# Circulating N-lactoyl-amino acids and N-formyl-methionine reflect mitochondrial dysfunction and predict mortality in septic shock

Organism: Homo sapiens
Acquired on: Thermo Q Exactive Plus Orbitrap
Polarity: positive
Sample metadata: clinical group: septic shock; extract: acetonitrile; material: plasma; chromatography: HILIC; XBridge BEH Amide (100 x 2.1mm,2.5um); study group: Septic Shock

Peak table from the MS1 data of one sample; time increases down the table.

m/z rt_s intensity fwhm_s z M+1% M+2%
379.248 129 2.7e5 20 2 41 -
376.142 129 2.1e5 22 - - -
488.086 129 1.6e5 23 - - -
401.763 129 1.2e5 24 - - -
630.243 129 1.1e5 19 - - -
784.489 129 9.2e4 23 - - -
228.134 129 8.7e4 17 - - -
464.181 129 7.9e4 19 - - -
167.094 129 7.3e4 10 - - -
123.047 131 2.2e5 10 - - -
138.091 131 2.0e5 11 - - -
340.094 131 1.2e5 20 - - -
149.063 131 9.8e4 11 - - -
482.067 131 9.5e4 22 - - -
105.037 131 7.0e4 10 - - -
341.251 131 6.9e4 22 - - -
510.355 131 6.8e4 17 - - -
333.144 132 4.8e5 20 1 21 -
87.044 132 9.8e4 10 - - -
226.082 132 8.9e4 10 - - -
522.223 132 6.9e4 20 - - -
677.386 132 6.8e4 23 - - -
655.404 132 6.6e4 32 - - -
488.152 132 6.5e4 23 - - -
313.154 132 6.3e4 56 - - -
194.104 133 1.1e6 11 1 8 -
220.060 133 9.9e5 14 1 11 -
171.063 133 9.5e5 13 1 6 -
86.060 133 5.6e5 12 - - -
546.119 133 4.9e5 23 1 29 36
544.119 133 4.3e5 25 - - -
167.073 133 4.2e5 10 - - -
401.262 133 3.5e5 20 - - -
164.074 133 1.4e5 10 - - -
467.803 133 1.3e5 22 2 66 -
386.180 133 1.1e5 24 - - -
149.081 133 9.8e4 7 - - -
533.341 133 9.8e4 11 - - -
506.178 133 8.7e4 26 - - -
240.159 133 8.1e4 17 - - -
568.339 133 7.9e4 24 - - -
872.541 133 6.5e4 14 - - -
342.092 133 6.4e4 12 - - -
497.343 134 9.0e5 25 - - -
328.248 134 6.5e5 29 - - -
211.108 134 5.8e5 12 - - -
154.063 134 5.3e5 16 1 9 -
501.223 134 4.2e5 29 - - -
326.061 134 4.0e5 19 - - -
423.274 134 3.7e5 22 2 39 -
544.339 134 3.6e5 28 1 41 -
125.015 134 2.6e5 24 - - -
489.314 134 2.4e5 23 - - -
328.058 134 1.7e5 19 - - -
488.074 134 1.6e5 31 1 36 -
309.168 134 1.3e5 28 - - -
506.064 134 1.2e5 19 - - -
828.515 134 1.0e5 18 - - -
462.202 134 9.9e4 37 - - -
127.012 134 9.2e4 37 - - -
121.028 134 8.6e4 18 - - -
414.321 134 7.6e4 25 - - -
251.128 134 6.6e4 19 - - -
205.122 134 6.5e4 24 - - -
446.290 134 6.2e4 18 - - -
130.159 135 4.7e5 14 - - -
340.248 135 3.3e5 25 - - -
658.287 135 2.0e5 24 1 44 -
110.060 135 9.6e4 16 - - -
595.271 135 7.4e4 34 - - -
603.245 135 7.0e4 32 - - -
577.366 135 6.3e4 20 - - -
153.072 137 4.3e5 17 - - -
153.076 137 9.5e4 16 - - -
239.139 137 7.5e4 22 - - -
153.060 139 4.5e5 13 - - -
178.086 139 2.9e5 29 - - -
127.087 139 2.4e5 13 - - -
511.327 139 1.8e5 23 - - -
600.285 139 1.5e5 48 - - -
545.122 139 1.2e5 25 - - -
489.816 139 1.2e5 23 2 45 -
153.003 139 1.1e5 13 - - -
127.050 139 6.6e4 24 - - -
757.270 139 6.5e4 16 - - -
241.093 140 4.7e5 13 1 11 -
445.288 140 3.4e5 22 2 52 -
108.044 140 3.2e5 11 - - -
467.301 140 3.1e5 20 - - -
259.176 140 2.5e5 12 - - -
130.086 140 1.6e5 31 - - -
498.345 140 1.6e5 26 - - -
223.105 140 1.5e5 11 - - -
123.092 140 1.3e5 16 - - -
329.251 140 1.3e5 29 - - -
578.245 140 1.2e5 31 - - -
494.324 140 1.2e5 24 1 38 -
480.308 140 1.0e5 23 - - -
191.022 140 1.0e5 10 - - -
518.321 140 9.0e4 11 - - -
153.128 140 8.6e4 18 - - -
218.150 140 8.5e4 11 - - -
212.111 140 8.5e4 14 - - -
533.841 140 7.9e4 20 - - -
637.393 140 7.1e4 31 - - -
502.292 140 6.4e4 17 - - -
124.076 141 2.2e5 12 - - -
555.353 141 9.5e4 22 2 50 -
199.094 141 7.5e4 12 - - -
160.097 143 5.9e5 12 1 9 -
194.081 143 4.4e5 16 1 9 -
166.107 143 3.7e5 10 - - -
94.065 143 1.8e5 14 - - -
162.055 143 1.1e5 13 - - -
92.049 143 1.1e5 10 - - -
511.829 143 8.9e4 19 2 36 -
148.076 143 8.3e4 14 - - -
269.059 143 7.6e4 18 - - -
224.066 143 7.2e4 12 - - -
268.179 143 6.3e4 11 - - -
151.061 144 6.2e5 12 1 7 -
176.071 144 1.7e5 14 - - -
482.323 144 1.3e5 24 - - -
103.039 144 9.6e4 14 - - -
104.992 144 8.4e4 32 - - -
168.113 144 7.7e4 11 - - -
276.199 144 6.6e4 26 - - -
177.112 145 2.2e5 16 - - -
591.351 145 1.2e5 39 1 38 -
196.060 145 9.2e4 18 - - -
482.360 145 8.1e4 26 - - -
478.293 145 7.4e4 25 - - -
350.232 145 6.6e4 12 - - -
313.085 145 6.4e4 11 - - -
168.077 145 6.2e4 19 - - -
530.088 146 1.0e6 28 1 26 37
230.084 146 7.2e5 13 1 12 5
386.290 146 4.7e5 33 1 25 -
137.046 146 3.7e5 10 - - -
251.077 146 3.5e5 8 - - -
338.232 146 3.2e5 23 1 24 -
274.183 146 2.6e5 22 1 15 -
336.120 146 2.4e5 32 1 22 -
238.107 146 2.2e5 19 - - -
602.242 146 2.1e5 26 - - -
112.051 146 1.8e5 7 - - -
212.074 146 1.7e5 13 - - -
472.217 146 1.7e5 22 - - -
95.024 146 1.6e5 8 - - -
277.118 146 1.5e5 23 - - -
185.092 146 1.5e5 10 - - -
386.082 146 1.5e5 27 - - -
325.191 146 1.3e5 10 - - -
129.066 146 1.3e5 10 - - -
504.275 146 1.1e5 35 1 33 -
412.305 146 9.7e4 30 - - -
484.312 146 9.1e4 34 - - -
487.207 146 8.4e4 25 - - -
370.204 146 7.7e4 28 - - -
327.064 146 7.3e4 19 - - -
253.143 146 7.2e4 10 - - -
517.093 146 6.9e4 20 - - -
440.285 146 6.6e4 35 - - -
218.092 146 6.3e4 12 - - -
502.168 146 6.2e4 32 - - -
384.274 147 2.2e5 29 - - -
500.077 147 2.0e5 37 1 22 39
316.240 147 1.8e5 28 - - -
109.032 147 1.4e5 7 - - -
246.079 147 1.3e5 12 - - -
495.223 147 1.2e5 26 - - -
168.065 147 9.5e4 11 - - -
299.160 147 8.9e4 12 - - -
189.038 147 8.5e4 10 - - -
157.097 147 6.5e4 8 - - -
129.102 147 6.2e4 8 - - -
128.071 149 1.3e5 14 - - -
368.134 150 1.1e5 30 - - -
284.139 150 6.2e4 13 - - -
145.097 151 4.2e5 12 1 6 -
120.081 151 1.1e5 24 - - -
166.086 151 7.6e4 70 - - -
96.044 152 7.0e4 36 - - -
208.097 153 1.3e5 23 - - -
514.093 155 7.9e5 24 1 26 37
262.159 155 7.6e5 14 1 19 -
499.291 155 4.2e5 32 - - -
102.055 155 1.9e5 13 - - -
142.086 155 1.2e5 60 - - -
509.378 155 9.9e4 30 - - -
294.170 155 7.6e4 16 - - -
102.066 156 1.1e6 12 1 4 -
480.277 156 9.6e5 32 - - -
302.232 156 8.9e5 20 1 17 -
517.302 156 5.9e5 31 - - -
336.217 156 2.1e5 20 1 22 -
234.043 156 2.0e5 13 - - -
516.109 156 1.8e5 29 1 29 37
325.216 156 1.8e5 27 1 29 -
122.069 156 1.4e5 9 - - -
324.045 156 1.4e5 21 - - -
388.306 156 1.3e5 27 1 30 -
510.354 156 1.3e5 12 - - -
345.188 156 8.9e4 14 - - -
301.118 156 8.5e4 44 - - -
245.092 156 8.3e4 7 - - -
738.310 156 8.3e4 30 - - -
536.324 156 8.0e4 31 - - -
117.055 156 7.7e4 19 - - -
640.293 156 7.7e4 8 - - -
137.060 156 7.5e4 11 - - -
140.071 156 6.3e4 13 - - -
213.123 157 6.5e5 11 1 10 -
284.116 157 1.4e5 13 - - -
628.254 157 8.6e4 29 1 41 -
414.053 157 6.2e4 24 - - -
90.037 158 1.0e5 12 - - -
576.331 158 1.0e5 9 - - -
208.154 158 7.1e4 11 - - -
150.058 159 1.2e6 9 - - -
247.121 159 3.1e5 26 - - -
132.081 159 2.9e5 25 - - -
737.307 159 1.8e5 30 - - -
697.424 159 1.6e5 26 - - -
198.076 159 1.4e5 11 - - -
144.081 159 1.2e5 26 - - -
132.048 159 9.9e4 11 - - -
381.136 159 6.7e4 32 - - -
900.638 159 6.7e4 27 - - -
152.054 159 6.3e4 11 - - -
199.082 160 1.2e6 13 1 8 -
493.208 160 6.7e5 24 1 26 -
172.040 160 4.8e5 11 - - -
171.088 160 3.2e5 13 - - -
139.050 160 2.3e5 11 - - -
95.060 160 2.2e5 9 - - -
180.088 160 1.6e5 13 - - -
393.151 160 6.2e4 14 - - -
247.118 162 2.1e5 23 - - -
554.254 162 1.4e5 31 1 32 -
154.086 162 8.5e4 17 - - -
211.119 163 9.4e5 12 1 9 -
202.105 163 5.7e5 26 - - -
116.071 163 4.3e5 12 - - -
118.065 163 3.2e5 27 - - -
517.217 163 1.7e5 26 - - -
330.227 163 1.7e5 24 - - -
231.117 163 1.6e5 28 1 18 -
263.103 163 1.1e5 38 - - -
218.048 163 9.7e4 12 - - -
518.305 163 9.0e4 22 - - -
115.054 163 7.8e4 27 - - -
373.219 163 7.5e4 32 - - -
221.064 163 7.1e4 13 - - -
357.100 163 6.4e4 22 - - -
329.218 163 6.4e4 25 - - -
433.314 164 1.1e6 32 1 16 -
358.258 164 8.3e5 24 1 22 -
415.303 164 7.3e5 33 1 19 -
462.267 164 6.6e5 33 1 31 -
306.149 164 5.6e5 26 1 20 -
300.217 164 5.5e5 20 1 17 -
199.108 164 3.5e5 13 - - -
696.421 164 3.3e5 26 - - -
481.281 164 2.9e5 32 - - -
508.374 164 2.6e5 32 - - -
248.168 164 2.5e5 20 - - -
245.095 164 2.3e5 9 1 17 -
85.028 164 2.1e5 21 - - -
965.613 164 2.0e5 26 1 61 26
170.060 164 2.0e5 25 - - -
539.284 164 1.6e5 32 - - -
356.243 164 1.3e5 39 - - -
267.077 164 1.2e5 11 - - -
266.154 164 1.1e5 13 - - -
134.081 164 1.0e5 24 - - -
571.361 164 9.3e4 18 - - -
257.113 164 8.4e4 13 - - -
187.063 164 8.3e4 24 - - -
367.209 164 7.9e4 27 - - -
504.821 164 7.4e4 12 - - -
181.097 164 7.2e4 13 - - -
518.294 164 6.8e4 30 - - -
142.061 165 5.4e5 11 - - -
146.060 165 2.6e5 28 - - -
526.332 165 2.0e5 13 2 56 -
899.635 165 1.1e5 27 - - -
987.594 165 7.2e4 26 - - -
560.114 166 1.1e6 27 1 27 5
271.165 166 7.8e5 25 1 16 -
248.143 166 1.1e5 13 - - -
784.381 166 1.1e5 24 1 54 -
146.081 168 6.1e5 11 1 6 -
570.358 168 4.1e5 17 - - -
235.119 168 3.3e5 12 1 11 -
522.173 168 2.6e5 29 1 27 -
195.076 168 2.4e5 17 - - -
482.180 168 1.9e5 30 1 35 -
312.207 168 1.3e5 21 - - -
204.134 168 9.9e4 9 - - -
573.163 168 9.9e4 25 - - -
231.141 168 6.9e4 18 - - -
538.280 169 4.8e5 33 - - -
212.103 169 3.9e5 12 1 12 -
548.345 169 3.2e5 14 2 50 -
187.086 169 2.8e5 25 - - -
167.074 169 1.8e5 11 - - -
504.319 169 1.6e5 13 - - -
117.057 169 1.3e5 24 - - -
130.050 169 1.3e5 26 - - -
232.064 169 1.3e5 17 - - -
200.037 169 1.1e5 26 - - -
205.086 169 7.1e4 86 - - -
374.290 169 7.0e4 18 - - -
247.091 170 1.4e5 26 - - -
140.082 170 9.9e4 25 - - -
806.362 170 6.5e4 19 - - -
248.105 172 3.5e5 26 - - -
570.860 172 2.3e5 17 - - -
639.363 172 1.5e5 11 1 38 -
174.055 172 1.3e5 18 - - -
105.066 172 9.5e4 10 - - -
415.601 172 7.8e4 17 3 66 -
560.262 172 7.5e4 32 - - -
292.165 172 6.5e4 26 - - -
189.074 173 3.5e5 26 - - -
206.100 173 3.3e5 26 - - -
245.092 173 1.4e5 12 - - -
516.193 173 1.0e5 17 - - -
282.170 173 6.6e4 8 - - -
230.100 175 4.9e5 26 - - -
592.372 175 4.3e5 18 2 65 -
479.229 175 2.6e5 26 1 32 -
185.071 175 9.4e4 11 - - -
537.171 175 6.2e4 21 - - -
305.161 176 6.1e5 27 1 16 -
636.398 176 5.2e5 19 2 61 -
293.147 176 3.7e5 24 1 16 -
488.277 176 3.5e5 26 1 25 -
718.403 176 2.3e5 21 1 42 -
430.276 176 1.8e5 20 3 64 -
407.225 176 1.5e5 10 - - -
143.081 176 1.5e5 16 - - -
100.039 176 9.2e4 12 - - -
316.194 176 6.2e4 15 - - -
583.254 177 1.1e6 26 1 36 9
472.303 177 9.3e5 27 1 32 -
467.348 177 5.6e5 32 1 30 6
171.149 177 5.4e5 12 1 12 -
614.385 177 5.2e5 18 2 62 -
680.424 177 3.8e5 18 2 62 -
459.627 177 3.2e5 22 - - -
515.190 177 3.0e5 18 - - -
304.056 177 3.0e5 17 - - -
444.952 177 2.4e5 19 3 80 -
125.071 177 1.6e5 30 - - -
452.327 177 1.6e5 31 - - -
291.071 177 9.8e4 18 - - -
703.440 177 9.4e4 19 2 50 -
534.154 177 8.3e4 10 - - -
476.174 177 7.3e4 7 - - -
477.173 177 6.8e4 12 - - -
309.121 177 6.3e4 23 - - -
286.103 178 1.1e6 12 1 12 -
112.051 178 6.0e5 12 - - -
658.411 178 4.1e5 20 2 66 -
122.081 178 2.6e5 37 - - -
522.153 178 2.0e5 42 1 28 -
120.044 178 1.4e5 18 - - -
166.072 178 1.2e5 11 - - -
180.065 178 9.0e4 23 - - -
197.084 178 8.3e4 11 - - -
732.417 178 7.6e4 7 - - -
265.164 178 7.0e4 18 - - -
121.028 178 6.4e4 25 - - -
308.085 179 4.4e5 12 - - -
136.062 179 2.1e5 13 - - -
100.112 179 1.4e5 106 - - -
582.245 179 1.2e5 26 - - -
101.071 179 6.7e4 87 - - -
185.092 182 2.3e5 11 - - -
140.053 182 8.9e4 11 - - -
305.085 183 9.8e5 11 1 12 -
202.180 183 6.6e5 9 1 12 -
321.059 183 3.7e5 12 - - -
383.259 183 3.5e5 13 2 37 -
341.156 183 2.9e5 11 - - -
459.961 183 2.4e5 20 3 50 -
636.218 183 2.0e5 8 1 32 -
324.059 183 1.6e5 12 - - -
229.118 183 1.3e5 13 - - -
373.167 183 1.3e5 11 - - -
201.021 183 1.2e5 11 - - -
681.427 183 1.1e5 18 - - -
288.151 183 6.9e4 10 - - -
488.978 184 3.6e5 20 3 74 -
474.302 184 3.3e5 22 3 89 -
702.437 184 3.0e5 20 2 76 -
314.129 184 2.4e5 11 - - -
279.131 184 1.9e5 9 - - -
